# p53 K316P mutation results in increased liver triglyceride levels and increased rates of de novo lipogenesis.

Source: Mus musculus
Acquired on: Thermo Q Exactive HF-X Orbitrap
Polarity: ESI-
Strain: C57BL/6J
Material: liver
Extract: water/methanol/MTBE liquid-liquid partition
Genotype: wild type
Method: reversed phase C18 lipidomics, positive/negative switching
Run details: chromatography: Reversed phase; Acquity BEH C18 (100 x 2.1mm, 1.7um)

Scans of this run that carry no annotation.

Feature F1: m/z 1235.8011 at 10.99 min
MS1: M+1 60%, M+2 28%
{"mz_array": [290.0879, 87.0077, 142.0500, 126.0551, 168.0656, 1000.7220, 113.0236, 138.0555, 90.0584], "intensity_array": [100, 51, 9, 9, 7, 6, 6, 5, 5]}

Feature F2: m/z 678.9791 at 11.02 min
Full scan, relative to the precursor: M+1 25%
{"mz_array": [166.9919, 678.9778, 314.9854, 61.0036, 61.0004, 302.2392, 52.9639, 107.9375, 274.8239, 246.0654, 51.0416], "intensity_array": [100, 19, 18, 10, 9, 8, 6, 6, 5, 5, 4]}

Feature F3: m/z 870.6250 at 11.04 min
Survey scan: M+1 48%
{"mz_array": [305.2485, 297.2793, 302.1914, 61.0051, 168.0418, 343.7115, 469.9816, 706.3203, 298.0466, 355.1685, 600.7689, 90.0870, 118.0745], "intensity_array": [100, 49, 17, 16, 9, 8, 7, 7, 6, 6, 6, 6, 5]}

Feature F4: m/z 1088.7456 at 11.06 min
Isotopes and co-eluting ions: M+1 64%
{"mz_array": [197.1284, 155.0812, 143.1179, 302.1870, 256.2031, 186.1237, 144.1025, 1088.7319, 101.0707, 299.2068, 831.4744, 893.6118, 273.0392, 508.3430], "intensity_array": [100, 90, 78, 76, 51, 50, 49, 48, 47, 40, 38, 36, 35, 34]}

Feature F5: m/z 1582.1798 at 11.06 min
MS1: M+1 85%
{"mz_array": [331.2643, 283.2644, 794.5728, 140.0109, 311.2961, 196.0383, 327.2322, 279.2341, 480.3083, 332.2667, 1044.0029, 238.2827, 1236.6914, 197.1084], "intensity_array": [100, 54, 16, 8, 6, 5, 5, 5, 4, 4, 3, 3, 3, 3]}

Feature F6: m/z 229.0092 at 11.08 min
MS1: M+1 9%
{"mz_array": [229.0091], "intensity_array": [100]}

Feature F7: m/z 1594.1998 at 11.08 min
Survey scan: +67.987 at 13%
{"mz_array": [255.2330, 281.2488, 283.2643, 746.5730, 279.2327, 772.5852, 309.2800, 297.2799, 168.0429, 224.0693, 508.3430, 746.7142, 711.9163, 502.2232], "intensity_array": [100, 97, 87, 22, 22, 22, 11, 7, 5, 5, 4, 4, 3, 2]}

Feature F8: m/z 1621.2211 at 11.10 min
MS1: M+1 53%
{"mz_array": [281.2488, 283.2645, 282.2520, 772.5893, 773.5923, 284.2685, 168.0426, 255.2334, 309.2818, 508.3391], "intensity_array": [100, 40, 22, 14, 12, 8, 6, 5, 5, 3]}

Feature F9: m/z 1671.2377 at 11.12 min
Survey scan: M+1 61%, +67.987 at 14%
{"mz_array": [281.2486, 303.2328, 311.2964, 283.2644, 282.2512, 304.2359, 773.5872, 822.5989, 772.5872, 823.6046, 168.0424, 312.2979, 224.0694, 284.2679], "intensity_array": [100, 63, 50, 30, 20, 19, 15, 13, 11, 10, 10, 10, 6, 6]}

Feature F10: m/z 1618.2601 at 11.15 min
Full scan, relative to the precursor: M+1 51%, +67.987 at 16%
{"mz_array": [168.0425, 769.6224, 770.6271, 281.2486, 283.2628, 795.6357, 279.2327, 796.6327, 302.2395, 255.2332, 772.5938, 758.9339, 224.3938, 170.2119], "intensity_array": [100, 70, 60, 52, 28, 21, 15, 15, 12, 11, 7, 7, 7, 6]}

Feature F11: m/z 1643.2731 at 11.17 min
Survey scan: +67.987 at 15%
{"mz_array": [795.6404, 168.0427, 769.6232, 281.2496, 283.2647, 307.2649, 796.6403, 354.5125, 122.8809, 262.0284, 120.0914, 169.0464], "intensity_array": [100, 78, 27, 19, 13, 6, 5, 4, 4, 4, 4, 3]}

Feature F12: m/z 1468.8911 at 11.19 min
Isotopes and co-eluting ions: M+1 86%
{"mz_array": [306.0833, 1468.8779, 158.0455, 116.0338, 113.0231, 1161.7937, 101.0229, 142.0506, 262.0923, 958.7173, 112.0395, 154.0500, 119.0329, 218.0658], "intensity_array": [100, 32, 27, 15, 13, 13, 12, 8, 7, 7, 7, 7, 6, 6]}

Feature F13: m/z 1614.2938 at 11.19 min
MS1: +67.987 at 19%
{"mz_array": [168.0424, 743.6087, 795.6389, 769.6229, 712.6599, 323.1575, 757.0052, 207.5426, 232.0089, 117.5554, 123.3129, 513.8487, 173.5870], "intensity_array": [100, 98, 92, 15, 9, 6, 6, 6, 6, 5, 5, 5, 5]}

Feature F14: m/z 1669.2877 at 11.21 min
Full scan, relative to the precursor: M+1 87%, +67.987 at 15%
{"mz_array": [795.6402, 168.0426, 279.2334, 311.2957, 296.2653, 796.6412, 142.9154, 162.5343, 259.7397], "intensity_array": [100, 64, 27, 11, 4, 4, 4, 3, 3]}

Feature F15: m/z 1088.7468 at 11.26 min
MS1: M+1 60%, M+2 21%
{"mz_array": [197.1290, 155.0820, 302.1851, 143.1181, 186.1245, 712.3408, 684.6295, 343.3306, 282.1836, 756.4683, 254.7920, 979.9136, 99.9318], "intensity_array": [100, 76, 71, 64, 52, 39, 32, 30, 30, 29, 28, 27, 23]}

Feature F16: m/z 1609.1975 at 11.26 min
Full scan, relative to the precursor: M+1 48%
{"mz_array": [303.2329, 311.2952, 304.2354, 312.3000, 794.5693, 508.3407, 259.2439, 795.5802, 196.0390, 140.0108, 233.9890, 787.9748, 169.5861], "intensity_array": [100, 73, 24, 17, 10, 10, 9, 8, 7, 5, 3, 3, 2]}

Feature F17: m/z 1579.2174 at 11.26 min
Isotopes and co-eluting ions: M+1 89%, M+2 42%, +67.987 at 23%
{"mz_array": [303.2330, 311.2957, 794.5712, 302.2434, 508.3399, 259.2425, 712.0049, 196.0380, 283.2623, 1191.2452, 140.0114, 304.2328, 227.9646, 142.6092], "intensity_array": [100, 64, 19, 7, 7, 6, 5, 4, 4, 4, 4, 4, 3, 3]}

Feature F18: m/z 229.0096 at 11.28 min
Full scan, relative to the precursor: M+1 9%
{"mz_array": [229.0094], "intensity_array": [100]}

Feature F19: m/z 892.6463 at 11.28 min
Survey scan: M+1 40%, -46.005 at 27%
{"mz_array": [327.2316, 302.1872, 283.2423, 81.0857], "intensity_array": [100, 50, 38, 20]}

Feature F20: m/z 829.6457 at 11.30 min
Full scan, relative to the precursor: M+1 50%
{"mz_array": [78.9579, 168.0418, 769.6215, 61.0018, 179.0379, 61.0049, 149.9035, 281.2482, 166.1968], "intensity_array": [100, 87, 47, 17, 11, 11, 11, 10, 9]}

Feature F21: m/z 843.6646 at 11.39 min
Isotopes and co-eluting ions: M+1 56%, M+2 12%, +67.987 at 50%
{"mz_array": [78.9579, 168.0423, 783.6368, 61.0005, 655.7070, 480.1353, 551.9137, 68.0534], "intensity_array": [100, 76, 42, 11, 6, 5, 5, 4]}

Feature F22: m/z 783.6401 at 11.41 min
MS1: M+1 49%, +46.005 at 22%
{"mz_array": [78.9579, 168.0424, 783.6393, 214.9631, 60.9409, 258.0163, 743.5994, 266.1353, 618.0882], "intensity_array": [100, 76, 22, 16, 4, 3, 3, 2, 2]}

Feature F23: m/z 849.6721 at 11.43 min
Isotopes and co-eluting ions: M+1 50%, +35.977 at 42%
{"mz_array": [78.9580, 168.0423, 789.6436, 61.0046, 682.5123, 596.3141, 633.0555, 729.2094], "intensity_array": [100, 84, 24, 8, 7, 7, 6, 6]}

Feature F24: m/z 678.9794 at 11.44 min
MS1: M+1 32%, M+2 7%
{"mz_array": [166.9917, 314.9867, 678.9784, 112.9845, 302.1902, 68.9946, 60.9985, 203.8272, 201.2141, 355.8657, 159.9715, 61.0017], "intensity_array": [100, 17, 13, 10, 8, 7, 6, 4, 4, 4, 4, 4]}

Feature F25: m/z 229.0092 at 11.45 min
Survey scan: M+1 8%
{"mz_array": [229.0092], "intensity_array": [100]}

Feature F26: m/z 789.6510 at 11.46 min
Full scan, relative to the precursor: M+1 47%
{"mz_array": [78.9579, 168.0424, 789.6486, 61.0045, 772.5522, 719.1155, 281.2512, 284.2693, 370.9348, 75.9584], "intensity_array": [100, 71, 17, 4, 3, 3, 3, 3, 3, 2]}

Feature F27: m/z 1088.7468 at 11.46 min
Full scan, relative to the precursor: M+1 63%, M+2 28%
{"mz_array": [197.1290, 155.0816, 143.1179, 186.1244, 893.6125, 252.8476, 285.9352, 85.1200], "intensity_array": [100, 64, 56, 50, 41, 36, 29, 25]}

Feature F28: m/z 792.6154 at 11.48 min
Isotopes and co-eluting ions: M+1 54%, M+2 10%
{"mz_array": [255.2330, 61.0091, 78.9578, 711.1110, 710.9880, 607.1776, 681.7795, 770.2166, 786.9319, 78.0325, 540.7139], "intensity_array": [100, 19, 11, 10, 9, 8, 8, 8, 7, 7, 7]}

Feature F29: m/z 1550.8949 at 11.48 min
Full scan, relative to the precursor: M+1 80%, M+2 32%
{"mz_array": [331.2632, 306.0845, 328.0647, 711.1584, 1482.8721, 437.2208, 168.0430, 368.3747, 249.2623, 142.6152, 496.3147, 113.8971, 154.0493], "intensity_array": [100, 75, 40, 36, 26, 19, 18, 18, 17, 16, 16, 16, 15]}

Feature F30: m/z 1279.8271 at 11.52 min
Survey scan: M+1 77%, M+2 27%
{"mz_array": [306.0834, 158.0455, 116.0343, 706.9540, 142.0508, 154.0507, 311.9771, 590.7048, 1064.8093, 218.0669, 96.0444], "intensity_array": [100, 16, 14, 10, 10, 9, 9, 7, 7, 7, 7]}
